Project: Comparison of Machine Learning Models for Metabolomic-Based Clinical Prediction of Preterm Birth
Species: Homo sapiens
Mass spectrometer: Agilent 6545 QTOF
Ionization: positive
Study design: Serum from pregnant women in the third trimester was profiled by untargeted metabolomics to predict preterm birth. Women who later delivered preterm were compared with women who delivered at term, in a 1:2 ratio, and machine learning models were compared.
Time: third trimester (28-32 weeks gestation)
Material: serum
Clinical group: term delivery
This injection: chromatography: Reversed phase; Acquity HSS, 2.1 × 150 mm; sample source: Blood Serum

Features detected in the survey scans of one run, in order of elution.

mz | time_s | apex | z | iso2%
195.062 | 185 | 5.3e2 | - | -
163.035 | 186 | 4.3e2 | - | -
144.102 | 186 | 6.3e2 | - | -
259.115 | 187 | 5.6e2 | - | -
194.117 | 187 | 4.6e2 | - | -
244.190 | 187 | 5.4e2 | - | -
129.554 | 187 | 5.0e2 | - | -
263.080 | 188 | 9.4e2 | - | -
144.081 | 188 | 4.2e2 | - | -
155.065 | 188 | 4.2e2 | - | -
133.052 | 189 | 5.7e2 | - | -
243.083 | 189 | 2.7e3 | 1 | -
107.542 | 189 | 1.1e3 | - | -
87.028 | 189 | 9.7e2 | - | -
224.128 | 189 | 4.8e2 | - | -
183.064 | 189 | 2.7e3 | - | -
124.076 | 189 | 5.8e2 | - | -
224.090 | 190 | 1.4e3 | - | -
205.045 | 190 | 5.2e2 | - | -
225.121 | 190 | 4.7e2 | - | -
332.206 | 190 | 9.8e2 | - | -
277.124 | 190 | 4.3e2 | - | -
88.510 | 190 | 4.2e2 | - | -
471.230 | 190 | 4.2e2 | - | -
242.100 | 191 | 6.9e2 | - | -
213.073 | 191 | 2.3e3 | - | -
149.057 | 191 | 6.3e2 | - | -
142.976 | 191 | 5.8e2 | - | -
156.102 | 191 | 4.8e2 | - | -
91.505 | 191 | 4.6e2 | - | -
176.128 | 191 | 6.9e2 | - | -
152.107 | 191 | 5.7e2 | - | -
193.083 | 192 | 1.4e3 | - | -
243.182 | 192 | 5.0e2 | - | -
287.110 | 192 | 7.7e2 | - | -
100.112 | 192 | 6.2e2 | - | -
146.117 | 192 | 6.9e2 | - | -
380.254 | 193 | 4.8e2 | - | -
168.101 | 193 | 5.2e2 | - | -
145.035 | 194 | 6.2e2 | - | -
208.095 | 194 | 2.2e3 | - | -
111.044 | 194 | 4.3e2 | - | -
143.071 | 195 | 1.6e3 | - | -
165.053 | 195 | 7.6e2 | - | -
95.512 | 195 | 7.3e2 | - | -
110.060 | 195 | 6.8e2 | - | -
268.116 | 195 | 2.4e3 | 1 | -
266.100 | 195 | 5.8e2 | - | -
222.148 | 195 | 4.1e2 | - | -
237.084 | 195 | 1.1e3 | - | -
97.065 | 195 | 4.1e2 | - | -
165.112 | 196 | 1.4e3 | - | -
175.034 | 196 | 1.1e3 | - | -
116.026 | 196 | 8.8e2 | - | -
249.065 | 196 | 5.6e2 | - | -
182.139 | 196 | 4.1e2 | - | -
303.141 | 196 | 1.4e3 | - | -
196.096 | 196 | 1.2e3 | - | -
966.338 | 196 | 7.0e2 | - | -
944.356 | 196 | 6.0e2 | - | -
102.033 | 196 | 5.5e2 | - | -
153.052 | 196 | 4.8e2 | - | -
140.107 | 196 | 2.3e3 | - | -
491.656 | 196 | 1.5e3 | 2 | -
220.146 | 196 | 1.1e3 | - | -
276.143 | 196 | 1.0e3 | - | -
221.090 | 196 | 6.6e2 | - | -
113.541 | 196 | 5.3e2 | - | -
222.145 | 196 | 5.2e2 | - | -
231.054 | 196 | 5.1e2 | - | -
260.111 | 196 | 4.7e2 | - | -
139.052 | 196 | 4.3e2 | - | -
185.115 | 197 | 1.5e3 | - | -
472.682 | 197 | 8.5e2 | - | -
335.157 | 197 | 6.0e2 | - | -
283.165 | 197 | 9.2e2 | - | -
302.129 | 197 | 4.2e2 | - | -
164.068 | 197 | 6.9e2 | - | -
189.075 | 198 | 9.9e2 | - | -
250.104 | 198 | 1.4e3 | - | -
111.081 | 198 | 7.6e2 | - | -
69.994 | 198 | 4.0e2 | - | -
209.079 | 198 | 2.5e3 | - | -
84.959 | 198 | 2.2e3 | - | -
191.093 | 198 | 1.1e3 | - | -
194.079 | 198 | 7.7e2 | - | -
309.181 | 198 | 5.2e2 | - | -
243.120 | 199 | 7.0e2 | - | -
152.107 | 199 | 9.3e2 | - | -
222.112 | 199 | 5.2e2 | - | -
192.099 | 200 | 5.9e2 | - | -
273.130 | 200 | 5.3e2 | - | -
225.073 | 200 | 2.2e3 | - | -
195.075 | 200 | 8.2e2 | - | -
197.128 | 200 | 4.9e2 | - | -
582.298 | 201 | 2.7e3 | 1 | -
199.058 | 201 | 2.0e3 | - | -
263.021 | 201 | 4.2e2 | - | -
182.079 | 201 | 1.7e3 | - | -
277.116 | 201 | 1.2e3 | - | -
293.090 | 201 | 8.7e2 | - | -
89.531 | 201 | 7.9e2 | - | -
103.529 | 201 | 7.6e2 | - | -
105.016 | 201 | 6.8e2 | - | -
180.102 | 201 | 6.4e2 | - | -
110.010 | 201 | 6.1e2 | - | -
115.075 | 201 | 5.2e2 | - | -
337.173 | 201 | 4.5e2 | - | -
228.124 | 201 | 4.5e2 | - | -
151.036 | 201 | 4.2e2 | - | -
124.991 | 201 | 4.2e2 | - | -
167.997 | 201 | 1.8e3 | - | -
363.132 | 201 | 1.6e3 | - | -
173.065 | 201 | 1.0e3 | - | -
124.007 | 201 | 8.4e2 | - | -
98.976 | 201 | 7.3e2 | - | -
139.073 | 201 | 7.2e2 | - | -
201.044 | 201 | 6.3e2 | - | -
183.100 | 201 | 5.5e2 | - | -
378.199 | 201 | 5.4e2 | - | -
264.038 | 201 | 5.1e2 | - | -
391.131 | 201 | 4.7e2 | - | -
97.991 | 201 | 4.3e2 | - | -
114.970 | 201 | 4.1e2 | - | -
367.149 | 202 | 1.4e3 | - | -
109.065 | 202 | 1.2e3 | - | -
167.068 | 202 | 1.2e3 | - | -
506.246 | 202 | 1.1e3 | - | -
57.069 | 202 | 9.2e2 | - | -
351.152 | 202 | 8.7e2 | - | -
464.236 | 202 | 8.6e2 | - | -
163.034 | 202 | 6.6e2 | - | -
269.031 | 202 | 5.3e2 | - | -
385.113 | 202 | 5.2e2 | - | -
129.039 | 202 | 5.1e2 | - | -
324.141 | 202 | 4.7e2 | - | -
275.081 | 202 | 4.0e2 | - | -
145.086 | 202 | 2.5e3 | - | -
432.209 | 202 | 1.9e3 | 1 | -
171.100 | 202 | 1.2e3 | - | -
242.070 | 202 | 9.5e2 | - | -
124.042 | 202 | 6.8e2 | - | -
133.047 | 202 | 5.0e2 | - | -
237.110 | 202 | 4.8e2 | - | -
367.183 | 202 | 2.1e3 | - | -
241.069 | 202 | 5.2e2 | - | -
184.097 | 203 | 2.2e3 | - | -
202.108 | 203 | 1.7e3 | - | -
425.188 | 203 | 1.5e3 | - | -
334.173 | 203 | 1.1e3 | - | -
175.097 | 203 | 5.5e2 | - | -
260.149 | 203 | 2.4e3 | - | -
395.177 | 203 | 1.3e3 | - | -
211.144 | 203 | 9.9e2 | - | -
202.047 | 203 | 8.4e2 | - | -
282.131 | 203 | 4.3e2 | - | -
170.081 | 203 | 7.9e2 | - | -
265.115 | 203 | 7.1e2 | - | -
521.334 | 203 | 5.8e2 | - | -
437.311 | 203 | 4.5e2 | - | -
299.159 | 204 | 8.3e2 | - | -
316.162 | 204 | 5.4e2 | - | -
178.084 | 204 | 2.6e3 | - | -
321.142 | 204 | 2.1e3 | - | -
120.081 | 204 | 8.0e2 | - | -
267.169 | 204 | 7.8e2 | - | -
255.120 | 204 | 7.3e2 | - | -
187.089 | 204 | 2.0e3 | - | -
239.148 | 204 | 1.8e3 | - | -
225.122 | 204 | 1.2e3 | - | -
287.109 | 204 | 1.0e3 | - | -
294.145 | 204 | 7.1e2 | - | -
156.102 | 204 | 6.3e2 | - | -
203.029 | 204 | 5.0e2 | - | -
139.052 | 205 | 7.1e2 | - | -
307.162 | 205 | 5.9e2 | - | -
102.092 | 205 | 5.4e2 | - | -
323.101 | 205 | 4.5e2 | - | -
223.144 | 205 | 9.9e2 | - | -
144.102 | 205 | 9.5e2 | - | -
89.060 | 205 | 6.1e2 | - | -
126.091 | 205 | 5.6e2 | - | -
117.091 | 205 | 4.7e2 | - | -
219.054 | 206 | 1.4e3 | - | -
73.065 | 206 | 8.1e2 | - | -
87.028 | 206 | 6.4e2 | - | -
256.175 | 206 | 6.1e2 | - | -
548.378 | 206 | 5.5e2 | - | -
107.542 | 206 | 5.0e2 | - | -
190.084 | 206 | 4.6e2 | - | -
166.085 | 206 | 2.5e3 | - | -
104.518 | 206 | 8.9e2 | - | -
569.291 | 206 | 7.9e2 | - | -
259.049 | 206 | 5.8e2 | - | -
133.052 | 206 | 5.1e2 | - | -
307.112 | 206 | 4.2e2 | - | -
111.044 | 206 | 2.9e3 | - | -
205.045 | 206 | 9.4e2 | - | -
151.037 | 206 | 5.6e2 | - | -
241.155 | 207 | 8.7e2 | - | -
